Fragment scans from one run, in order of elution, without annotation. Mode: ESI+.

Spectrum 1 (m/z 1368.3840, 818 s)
149.044 Th, 1986; 167.055 Th, 617; 221.084 Th, 991; 223.063 Th, 705; 225.043 Th, 1395; 227.022 Th, 529; 239.094 Th, 717; 268.978 Th, 1740; 281.051 Th, 1996; 283.031 Th, 453; 285.010 Th, 4766; 299.062 Th, 4404; 324.986 Th, 646; 341.017 Th, 2108; 344.974 Th, 598; 355.069 Th, 10000; 359.028 Th, 5674; 371.100 Th, 2190; 373.079 Th, 490; 415.036 Th, 688; 429.088 Th, 3416; 445.120 Th, 767

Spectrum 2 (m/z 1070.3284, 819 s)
149.044 Th, 2146; 223.064 Th, 1167; 225.043 Th, 1230; 268.978 Th, 1565; 281.051 Th, 2008; 285.010 Th, 4487; 286.011 Th, 1439; 287.007 Th, 1188; 299.062 Th, 4419; 300.063 Th, 1495; 341.018 Th, 1925; 355.070 Th, 10000; 356.070 Th, 4333; 357.068 Th, 3755; 359.028 Th, 5195; 360.028 Th, 2112; 361.026 Th, 1975; 371.101 Th, 2786; 372.102 Th, 1218; 429.089 Th, 2384; 430.090 Th, 1381; 431.088 Th, 1550

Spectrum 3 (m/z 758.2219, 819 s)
91.057 Th, 914; 149.045 Th, 4041; 167.055 Th, 1562; 221.084 Th, 2864; 225.043 Th, 2041; 227.022 Th, 641; 239.095 Th, 2164; 268.978 Th, 465; 281.051 Th, 4954; 283.030 Th, 386; 285.010 Th, 1201; 295.103 Th, 481; 299.062 Th, 10000; 324.986 Th, 485; 326.967 Th, 320; 341.017 Th, 2113; 344.975 Th, 1975; 355.069 Th, 3215; 359.028 Th, 5332; 415.036 Th, 2966; 429.088 Th, 2952; 503.106 Th, 2390

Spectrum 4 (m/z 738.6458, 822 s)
87.045 Th, 1238; 89.061 Th, 10000; 117.092 Th, 1294; 133.088 Th, 5996; 177.115 Th, 1165; 195.125 Th, 690; 248.784 Th, 493; 327.205 Th, 758; 329.833 Th, 539; 371.232 Th, 1927; 386.325 Th, 452; 637.787 Th, 488

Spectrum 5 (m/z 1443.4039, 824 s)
149.045 Th, 2581; 221.084 Th, 1108; 225.043 Th, 1495; 239.095 Th, 829; 268.978 Th, 1625; 281.051 Th, 2303; 285.010 Th, 4604; 286.010 Th, 1260; 299.062 Th, 4536; 300.062 Th, 1046; 301.060 Th, 832; 341.017 Th, 1970; 355.069 Th, 10000; 356.070 Th, 3308; 357.067 Th, 2183; 359.028 Th, 5640; 360.028 Th, 1885; 361.026 Th, 1192; 371.100 Th, 2078; 372.101 Th, 893; 429.088 Th, 2720; 430.088 Th, 1205

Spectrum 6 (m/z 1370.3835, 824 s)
149.045 Th, 2605; 221.085 Th, 1141; 223.064 Th, 1047; 225.043 Th, 1580; 239.095 Th, 881; 268.979 Th, 1423; 281.052 Th, 2438; 285.010 Th, 4998; 286.011 Th, 1299; 299.062 Th, 4683; 300.063 Th, 1444; 341.019 Th, 2003; 355.070 Th, 10000; 356.071 Th, 3894; 357.068 Th, 2477; 359.029 Th, 5308; 360.029 Th, 2004; 361.027 Th, 1338; 371.101 Th, 2009; 429.089 Th, 2817; 430.090 Th, 1443; 431.088 Th, 1039

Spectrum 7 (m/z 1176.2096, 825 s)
149.045 Th, 10000; 167.055 Th, 3340; 221.084 Th, 5249; 225.043 Th, 3445; 239.095 Th, 5776; 299.062 Th, 3271; 344.976 Th, 2515; 400.987 Th, 2472; 418.996 Th, 4272; 460.951 Th, 5459; 534.971 Th, 5645; 594.938 Th, 1979; 608.990 Th, 2065; 654.902 Th, 2078; 668.957 Th, 5479; 728.926 Th, 2371; 742.978 Th, 3660; 788.890 Th, 9160; 802.945 Th, 3193; 876.959 Th, 4585; 891.014 Th, 2234; 965.031 Th, 3513

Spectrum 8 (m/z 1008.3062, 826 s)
117.993 Th, 386; 149.044 Th, 2034; 223.064 Th, 1179; 225.043 Th, 1126; 268.977 Th, 778; 281.051 Th, 1855; 283.032 Th, 409; 285.010 Th, 3872; 299.062 Th, 3633; 324.989 Th, 517; 341.018 Th, 1842; 355.070 Th, 10000; 359.029 Th, 4163; 371.102 Th, 2495; 373.085 Th, 500; 415.034 Th, 525; 429.089 Th, 4043; 445.120 Th, 966; 450.808 Th, 483; 680.704 Th, 502

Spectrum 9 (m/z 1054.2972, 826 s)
149.046 Th, 7759; 167.057 Th, 2532; 221.086 Th, 5732; 222.087 Th, 3000; 225.045 Th, 3613; 239.097 Th, 4509; 240.097 Th, 1908; 281.054 Th, 3247; 282.052 Th, 1747; 285.013 Th, 3057; 299.064 Th, 8447; 300.065 Th, 5806; 301.062 Th, 4092; 355.073 Th, 10000; 356.073 Th, 6284; 357.071 Th, 5000; 359.031 Th, 3794; 360.031 Th, 3218; 361.029 Th, 2139; 416.040 Th, 1810; 429.095 Th, 2421; 430.092 Th, 2368

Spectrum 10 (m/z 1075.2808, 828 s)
149.044 Th, 674; 285.010 Th, 1196; 286.010 Th, 737; 287.007 Th, 976; 299.062 Th, 900; 300.063 Th, 862; 301.059 Th, 849; 343.015 Th, 518; 355.069 Th, 1816; 356.070 Th, 2043; 357.068 Th, 2644; 358.067 Th, 1476; 359.027 Th, 826; 360.028 Th, 909; 361.026 Th, 1141; 362.025 Th, 685; 372.102 Th, 509; 373.099 Th, 711; 430.089 Th, 557; 431.087 Th, 626; 432.086 Th, 544; 1075.282 Th, 10000

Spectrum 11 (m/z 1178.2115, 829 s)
149.045 Th, 10000; 167.055 Th, 3418; 221.085 Th, 5464; 225.043 Th, 2365; 239.096 Th, 4397; 299.062 Th, 3394; 418.996 Th, 3423; 460.952 Th, 3491; 461.954 Th, 1805; 462.951 Th, 2030; 534.971 Th, 2856; 535.975 Th, 1704; 536.970 Th, 2205; 668.957 Th, 1803; 670.952 Th, 1814; 788.893 Th, 3040; 789.887 Th, 2634; 790.891 Th, 5347; 804.942 Th, 2153; 864.905 Th, 1895; 878.961 Th, 4746; 967.029 Th, 3718

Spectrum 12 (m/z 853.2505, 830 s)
91.057 Th, 1952; 149.045 Th, 3298; 223.064 Th, 3062; 281.052 Th, 2097; 285.011 Th, 4683; 286.011 Th, 3176; 287.008 Th, 2654; 299.062 Th, 4685; 300.064 Th, 4072; 301.061 Th, 3088; 355.070 Th, 9785; 356.071 Th, 10000; 357.068 Th, 9390; 358.068 Th, 5918; 359.028 Th, 4175; 360.029 Th, 3586; 361.027 Th, 4192; 371.103 Th, 2196; 372.102 Th, 2357; 373.100 Th, 2478; 430.090 Th, 2349; 431.087 Th, 1841

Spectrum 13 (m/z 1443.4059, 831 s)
149.044 Th, 3264; 221.084 Th, 1290; 225.043 Th, 1918; 268.978 Th, 2111; 281.051 Th, 2456; 282.052 Th, 1377; 285.010 Th, 5596; 286.010 Th, 2184; 299.062 Th, 5151; 300.062 Th, 2184; 301.060 Th, 1561; 341.017 Th, 2101; 355.069 Th, 10000; 356.070 Th, 5015; 357.068 Th, 3059; 359.028 Th, 5527; 360.028 Th, 3140; 361.025 Th, 2102; 371.100 Th, 2494; 429.089 Th, 3250; 430.090 Th, 1656; 431.089 Th, 1354

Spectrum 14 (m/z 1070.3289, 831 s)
149.045 Th, 1685; 167.055 Th, 600; 223.064 Th, 1102; 225.043 Th, 1263; 268.978 Th, 1508; 281.051 Th, 2017; 282.052 Th, 663; 285.010 Th, 4639; 286.010 Th, 1444; 299.062 Th, 4175; 300.063 Th, 1537; 341.018 Th, 1903; 342.018 Th, 889; 355.069 Th, 10000; 356.070 Th, 5259; 359.028 Th, 5098; 360.028 Th, 2307; 371.101 Th, 2744; 372.101 Th, 1523; 429.088 Th, 2678; 430.089 Th, 1906; 445.119 Th, 869

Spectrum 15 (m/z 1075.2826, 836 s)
149.044 Th, 426; 281.051 Th, 301; 285.010 Th, 649; 286.010 Th, 414; 287.007 Th, 562; 299.062 Th, 655; 300.062 Th, 363; 301.060 Th, 536; 355.069 Th, 1225; 356.070 Th, 1133; 357.067 Th, 1740; 358.068 Th, 849; 359.026 Th, 479; 359.067 Th, 308; 360.028 Th, 558; 361.025 Th, 833; 362.026 Th, 368; 373.098 Th, 490; 430.090 Th, 330; 431.087 Th, 510; 432.087 Th, 373; 1075.282 Th, 10000

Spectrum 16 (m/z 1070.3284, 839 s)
149.044 Th, 2166; 223.063 Th, 1168; 225.042 Th, 1295; 268.978 Th, 1619; 281.051 Th, 2177; 285.010 Th, 4890; 286.010 Th, 1602; 287.007 Th, 1284; 299.062 Th, 4541; 300.062 Th, 1510; 341.018 Th, 1799; 355.069 Th, 10000; 356.070 Th, 4500; 357.067 Th, 4175; 359.028 Th, 5063; 360.028 Th, 2220; 361.026 Th, 2120; 371.100 Th, 2693; 372.101 Th, 1182; 429.088 Th, 2539; 430.090 Th, 1486; 431.087 Th, 1632

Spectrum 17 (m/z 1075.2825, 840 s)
149.044 Th, 456; 285.010 Th, 729; 286.010 Th, 488; 287.008 Th, 699; 299.062 Th, 659; 300.062 Th, 514; 301.060 Th, 580; 343.016 Th, 374; 355.070 Th, 1247; 356.070 Th, 1219; 357.068 Th, 1777; 358.069 Th, 1000; 359.027 Th, 507; 359.067 Th, 350; 360.028 Th, 568; 361.026 Th, 908; 362.027 Th, 496; 372.102 Th, 371; 373.099 Th, 510; 431.087 Th, 523; 432.088 Th, 414; 1075.283 Th, 10000

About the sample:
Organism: Amycolatopsis japonicum
Mass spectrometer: Orbitrap ID-X
Preparation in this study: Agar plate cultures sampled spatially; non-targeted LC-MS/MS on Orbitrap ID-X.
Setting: agar plate
Project: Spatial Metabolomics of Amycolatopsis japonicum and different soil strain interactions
